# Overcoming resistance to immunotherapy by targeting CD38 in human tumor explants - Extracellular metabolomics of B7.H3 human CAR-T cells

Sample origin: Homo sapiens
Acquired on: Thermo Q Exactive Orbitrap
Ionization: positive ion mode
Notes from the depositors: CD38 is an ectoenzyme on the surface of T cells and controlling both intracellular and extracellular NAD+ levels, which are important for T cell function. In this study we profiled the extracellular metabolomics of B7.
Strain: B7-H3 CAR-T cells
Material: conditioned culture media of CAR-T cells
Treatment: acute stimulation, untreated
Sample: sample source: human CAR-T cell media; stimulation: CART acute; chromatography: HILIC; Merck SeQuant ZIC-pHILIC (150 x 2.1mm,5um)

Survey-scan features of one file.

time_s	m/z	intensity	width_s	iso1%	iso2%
577	72.081	5.4e5	16	-	-
577	256.093	4.6e5	10	-	-
577	186.088	4.5e5	31	-	-
577	289.080	4.4e5	12	-	-
577	172.116	4.1e5	24	-	-
577	202.071	2.6e5	12	-	-
579	326.108	4.0e5	12	-	-
579	222.043	3.8e5	10	-	-
579	227.103	2.9e5	18	-	-
579	348.090	2.6e5	10	-	-
580	178.071	3.7e5	23	-	-
580	187.144	3.0e5	23	-	-
581	180.087	2.2e6	18	9	-
581	219.098	7.7e5	10	-	-
581	158.154	5.9e5	142	-	-
581	274.103	4.3e5	13	-	-
581	279.159	3.4e5	21	-	-
582	150.014	1.0e6	8	-	-
582	125.071	9.6e5	32	-	-
582	268.093	7.9e5	12	-	-
582	311.095	6.4e5	15	-	-
582	327.130	5.1e5	12	-	-
582	128.107	4.4e5	25	-	-
582	302.098	3.4e5	18	-	-
582	445.193	3.0e5	16	-	-
583	172.133	2.2e6	140	-	-
583	175.119	1.9e6	17	9	-
583	365.106	1.6e6	29	-	-
583	384.115	1.1e6	12	-	-
583	157.074	9.6e5	16	-	-
583	111.075	9.3e5	14	-	-
583	194.085	8.7e5	63	-	-
583	364.122	6.6e5	22	-	-
583	115.076	4.9e5	70	-	-
583	399.145	4.7e5	10	-	-
583	247.165	4.5e5	12	-	-
583	117.066	3.6e5	15	-	-
583	266.123	3.2e5	13	-	-
583	212.105	3.1e5	30	-	-
583	145.050	2.9e5	46	-	-
583	200.165	2.8e5	20	-	-
583	180.062	2.7e5	10	-	-
584	305.146	2.4e6	12	13	-
584	315.154	9.8e5	10	-	-
584	106.053	5.5e5	8	-	-
584	318.130	4.5e5	8	-	-
584	184.027	4.3e5	9	-	-
584	305.098	3.4e5	14	-	-
584	124.040	3.4e5	45	-	-
584	241.155	2.9e5	29	-	-
584	233.062	2.6e5	6	-	-
586	110.057	2.5e6	10	-	-
586	150.076	1.3e6	8	-	-
586	133.105	1.2e6	60	-	-
586	495.126	9.2e5	10	-	-
586	252.108	5.6e5	9	-	-
586	205.118	5.4e5	10	-	-
586	200.056	4.3e5	18	-	-
586	273.065	3.8e5	9	-	-
586	107.047	3.5e5	8	-	-
586	381.079	3.3e5	13	-	-
586	126.066	2.8e5	39	-	-
586	188.092	2.7e5	51	-	-
587	216.063	1.5e6	9	-	-
587	79.043	5.8e5	9	-	-
587	136.076	4.2e5	118	-	-
587	343.190	3.8e5	15	-	-
587	235.129	3.5e5	10	-	-
587	238.045	3.3e5	13	-	-
587	320.145	3.0e5	7	-	-
587	152.082	2.9e5	16	-	-
587	213.094	2.6e5	40	-	-
588	224.067	9.2e5	9	-	-
588	215.103	2.9e5	44	-	-
588	275.073	2.8e5	6	-	-
588	142.087	2.6e5	37	-	-
589	243.074	6.0e5	12	-	-
590	148.069	1.1e6	14	-	-
590	148.108	1.0e6	12	-	-
590	300.130	4.8e5	13	-	-
590	184.064	3.7e5	8	-	-
590	273.108	2.7e5	17	-	-
590	242.284	2.6e5	32	-	-
591	130.045	1.1e6	7	-	-
591	317.083	8.1e5	10	-	-
591	89.055	4.8e5	7	-	-
591	302.135	3.8e5	16	-	-
591	177.091	2.6e5	10	-	-
592	262.051	2.8e6	14	-	-
592	309.129	2.4e6	6	-	-
592	342.140	2.0e6	8	-	-
592	164.092	1.6e6	13	-	-
592	170.043	7.7e5	12	-	-
592	206.055	7.2e5	13	-	-
592	215.114	7.1e5	8	-	-
592	85.029	6.4e5	12	-	-
592	361.059	5.9e5	10	-	-
592	159.069	5.3e5	6	-	-
592	130.090	4.0e5	9	-	-
592	130.011	3.4e5	9	-	-
592	125.038	3.2e5	5	-	-
592	207.999	3.1e5	12	-	-
592	144.102	2.8e5	17	-	-
592	185.071	2.8e5	10	-	-
594	192.025	2.4e6	12	-	-
594	114.055	1.3e6	16	-	-
594	131.034	1.3e6	10	-	-
594	299.037	9.3e5	13	-	-
594	130.045	9.0e5	12	-	-
594	70.065	8.8e5	16	-	-
594	153.071	6.5e5	9	-	-
594	226.038	5.8e5	15	-	-
594	168.138	5.7e5	109	-	-
594	141.066	5.6e5	15	-	-
594	158.093	5.3e5	12	-	-
594	107.066	4.6e5	10	-	-
594	321.019	3.0e5	12	-	-
594	125.000	3.0e5	10	-	-
594	142.050	2.8e5	13	-	-
595	214.059	2.0e6	10	-	-
595	115.087	2.0e6	13	-	-
595	269.026	1.3e6	10	-	-
595	177.101	1.0e6	12	-	-
595	148.012	9.7e5	14	-	-
595	118.065	6.5e5	69	-	-
595	130.098	4.3e5	16	-	-
595	391.182	4.0e5	10	-	-
595	291.008	3.2e5	14	-	-
595	184.082	2.9e5	12	-	-
595	99.055	2.9e5	38	-	-
596	319.161	2.0e6	15	16	-
596	200.103	1.2e6	13	-	-
596	88.076	1.2e6	82	-	-
596	321.140	9.3e5	21	-	-
596	212.005	8.2e5	12	-	-
596	160.074	6.5e5	13	-	-
596	339.065	5.1e5	12	-	-
596	117.074	3.8e5	12	-	-
596	142.123	2.6e5	151	-	-
596	387.191	2.6e5	8	-	-
597	176.111	5.3e5	12	-	-
597	133.097	4.5e5	13	-	-
597	249.145	2.9e5	16	-	-
597	185.104	2.5e5	12	-	-
598	293.098	2.7e5	20	-	-
598	173.104	2.6e5	40	-	-
599	241.130	2.3e6	13	11	-
599	285.119	1.3e6	13	13	-
599	245.077	3.6e5	10	-	-
599	246.080	3.0e5	24	-	-
599	174.076	2.6e5	17	-	-
601	259.140	1.9e6	16	16	-
601	178.009	1.8e6	10	-	-
601	271.140	9.4e5	15	-	-
601	332.193	7.3e5	12	-	-
601	356.155	6.8e5	16	-	-
601	164.067	5.6e5	74	-	-
601	218.114	5.3e5	12	-	-
601	246.156	3.6e5	15	-	-
601	294.985	3.6e5	14	-	-
601	280.102	3.5e5	42	-	-
601	221.026	2.6e5	10	-	-
602	177.062	2.0e6	9	-	-
602	74.024	1.9e6	10	-	-
602	273.003	1.1e6	10	-	-
602	260.074	8.4e5	15	-	-
602	219.134	3.7e5	14	-	-
602	289.052	3.3e5	8	-	-
603	139.055	3.0e6	10	-	-
603	238.092	2.1e6	13	9	-
603	202.071	1.2e6	14	-	-
603	157.061	6.9e5	10	-	-
603	212.022	3.5e5	8	-	-
603	327.076	3.5e5	10	-	-
603	156.027	2.9e5	5	-	-
604	215.018	1.1e6	10	-	-
604	218.150	6.1e5	13	-	-
604	342.140	5.5e5	5	-	-
604	92.047	3.1e5	9	-	-
605	191.139	3.1e5	16	-	-
606	204.098	8.7e5	10	-	-
606	370.004	3.5e5	18	-	-
607	166.063	1.0e6	8	-	-
607	201.087	5.0e5	10	-	-
607	166.061	4.4e5	6	-	-
607	235.129	3.3e5	10	-	-
609	234.077	1.3e6	54	-	-
609	335.156	1.1e6	15	-	-
609	271.104	5.4e5	14	-	-
609	173.021	3.4e5	10	-	-
610	287.110	7.2e5	12	-	-
610	314.009	3.7e5	12	-	-
610	276.166	2.6e5	9	-	-
611	309.129	1.8e6	5	14	-
611	273.119	1.5e6	12	14	-
611	210.035	1.5e6	13	-	-
611	342.140	6.8e5	5	-	-
611	301.053	3.8e5	10	-	-
611	309.092	3.3e5	9	-	-
612	292.027	7.2e5	16	-	-
